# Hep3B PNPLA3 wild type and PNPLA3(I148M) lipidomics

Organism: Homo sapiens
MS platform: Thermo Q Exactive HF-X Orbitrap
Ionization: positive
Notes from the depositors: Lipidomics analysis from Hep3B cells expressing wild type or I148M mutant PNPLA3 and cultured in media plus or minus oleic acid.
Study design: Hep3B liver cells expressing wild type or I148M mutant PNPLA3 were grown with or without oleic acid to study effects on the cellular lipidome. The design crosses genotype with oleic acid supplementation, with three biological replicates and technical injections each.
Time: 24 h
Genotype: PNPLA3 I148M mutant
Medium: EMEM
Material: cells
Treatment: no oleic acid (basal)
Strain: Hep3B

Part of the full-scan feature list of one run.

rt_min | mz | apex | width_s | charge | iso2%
14.49 | 740.6463 | 6.1e5 | 7 | - | -
14.49 | 734.6045 | 5.3e5 | 15 | - | -
14.50 | 1562.1993 | 1.0e6 | 12 | - | -
14.50 | 830.5221 | 8.2e5 | 9 | - | -
14.50 | 659.5974 | 7.3e5 | 11 | - | -
14.50 | 790.0210 | 6.0e5 | 8 | - | -
14.52 | 778.5749 | 2.9e6 | 7 | 1 | -
14.52 | 1354.8934 | 1.7e6 | 8 | 1 | -
14.52 | 788.1961 | 6.6e5 | 4 | - | -
14.53 | 1576.2255 | 2.8e6 | 17 | - | -
14.53 | 789.6865 | 2.6e6 | 15 | - | -
14.53 | 1359.8469 | 1.7e6 | 6 | 1 | 55
14.53 | 835.6573 | 1.1e6 | 16 | - | -
14.53 | 825.6104 | 9.3e5 | 5 | - | -
14.53 | 789.7293 | 9.0e5 | 16 | - | -
14.53 | 1172.7624 | 7.8e5 | 7 | - | -
14.53 | 1610.2054 | 6.9e5 | 6 | 1 | -
14.55 | 826.5722 | 3.9e6 | 25 | 1 | -
14.55 | 1337.8667 | 3.2e6 | 6 | 1 | 36
14.55 | 1598.2041 | 8.6e5 | 12 | - | -
14.55 | 681.5816 | 7.5e5 | 4 | - | -
14.55 | 879.5888 | 6.8e5 | 15 | - | -
14.56 | 1150.7821 | 6.0e6 | 6 | 1 | 25
14.56 | 782.1848 | 2.4e6 | 17 | - | -
14.56 | 789.5506 | 1.7e6 | 21 | - | -
14.56 | 783.1742 | 1.2e6 | 20 | - | -
14.56 | 796.1437 | 1.2e6 | 22 | - | -
14.56 | 800.1082 | 1.1e6 | 16 | - | -
14.56 | 811.1003 | 1.1e6 | 8 | - | -
14.56 | 872.5672 | 9.3e5 | 25 | - | -
14.56 | 1579.2341 | 5.3e5 | 21 | - | -
14.56 | 748.6125 | 5.3e5 | 6 | - | -
14.58 | 788.4562 | 6.4e5 | 12 | - | -
14.58 | 758.2222 | 6.3e5 | 35 | - | -
14.58 | 793.6327 | 5.4e5 | 9 | - | -
14.58 | 808.0895 | 5.2e5 | 11 | - | -
14.58 | 208.0392 | 5.0e5 | 77 | - | -
14.59 | 821.6257 | 4.7e5 | 11 | - | -
14.61 | 832.6542 | 3.0e6 | 24 | - | -
14.61 | 892.6066 | 1.9e6 | 13 | 1 | -
14.61 | 878.5864 | 1.7e6 | 14 | - | -
14.61 | 946.5716 | 8.0e5 | 16 | 1 | -
14.61 | 707.5410 | 6.4e5 | 22 | - | -
14.62 | 795.1326 | 1.6e6 | 8 | - | -
14.62 | 848.6160 | 1.6e6 | 8 | 1 | -
14.62 | 861.2494 | 6.0e5 | 12 | - | -
14.64 | 588.5521 | 6.8e5 | 18 | - | -
14.64 | 633.5813 | 5.0e5 | 8 | - | -
14.65 | 756.5510 | 6.7e5 | 14 | - | -
14.65 | 644.5978 | 5.3e5 | 5 | - | -
14.67 | 759.2217 | 4.6e5 | 31 | - | -
14.68 | 859.2506 | 1.1e6 | 12 | 1 | -
14.68 | 766.5739 | 8.7e5 | 6 | - | -
14.68 | 1120.7698 | 6.3e5 | 5 | 1 | -
14.68 | 891.6663 | 4.8e5 | 13 | - | -
14.70 | 782.6523 | 3.3e6 | 7 | 1 | 17
14.70 | 662.5718 | 8.0e5 | 10 | - | -
14.70 | 656.5698 | 5.9e5 | 5 | - | -
14.71 | 804.6325 | 1.9e6 | 8 | 1 | -
14.71 | 818.5627 | 8.7e5 | 5 | - | -
14.71 | 609.6040 | 6.4e5 | 20 | - | -
14.71 | 602.5872 | 5.4e5 | 6 | - | -
14.73 | 807.6348 | 4.7e6 | 13 | 1 | 12
14.73 | 227.0702 | 1.5e6 | 292 | 1 | -
14.73 | 764.6403 | 8.7e5 | 11 | 1 | -
14.73 | 655.5653 | 8.0e5 | 7 | - | -
14.73 | 894.6172 | 7.1e5 | 14 | 1 | -
14.73 | 667.5277 | 7.1e5 | 6 | 1 | -
14.73 | 1584.1945 | 6.4e5 | 6 | 1 | -
14.74 | 1311.8503 | 2.3e6 | 7 | 1 | 35
14.74 | 1333.8344 | 1.1e6 | 6 | 1 | 30
14.74 | 890.6632 | 6.2e5 | 24 | - | -
14.76 | 838.6311 | 5.8e6 | 21 | 1 | -
14.76 | 1328.8771 | 1.3e6 | 7 | 1 | 43
14.77 | 1124.7658 | 5.6e5 | 7 | 1 | -
14.79 | 840.6460 | 4.4e6 | 34 | 1 | 17
14.79 | 585.4763 | 4.8e5 | 65 | - | -
14.80 | 844.6072 | 1.5e6 | 18 | 1 | -
14.82 | 988.7298 | 1.1e6 | 11 | 1 | -
14.82 | 562.5559 | 7.9e5 | 9 | 1 | -
14.82 | 602.5477 | 7.4e5 | 7 | - | -
14.82 | 580.5658 | 5.7e5 | 8 | - | -
14.82 | 568.5662 | 5.3e5 | 7 | - | -
14.86 | 686.5726 | 4.3e6 | 6 | 1 | -
14.86 | 691.5270 | 3.4e6 | 6 | 1 | 16
14.86 | 707.4977 | 1.6e6 | 8 | 1 | -
14.86 | 1028.9184 | 9.2e5 | 29 | - | -
14.86 | 747.6754 | 4.9e5 | 11 | - | -
14.88 | 341.3048 | 8.0e5 | 8 | 1 | -
14.88 | 1006.8595 | 7.7e5 | 28 | - | -
14.89 | 746.6606 | 2.0e6 | 24 | - | -
14.89 | 781.5836 | 1.1e6 | 6 | - | -
14.89 | 730.6598 | 9.8e5 | 22 | - | -
14.91 | 776.6164 | 3.9e6 | 22 | 1 | 13
14.91 | 725.6871 | 8.1e5 | 25 | - | -
14.92 | 724.6045 | 1.9e6 | 30 | - | -
14.92 | 630.6178 | 5.1e5 | 8 | 1 | -
14.92 | 780.5903 | 4.6e5 | 7 | - | -
14.94 | 654.5789 | 8.7e5 | 7 | 1 | -
14.94 | 614.5863 | 6.2e5 | 8 | 1 | -
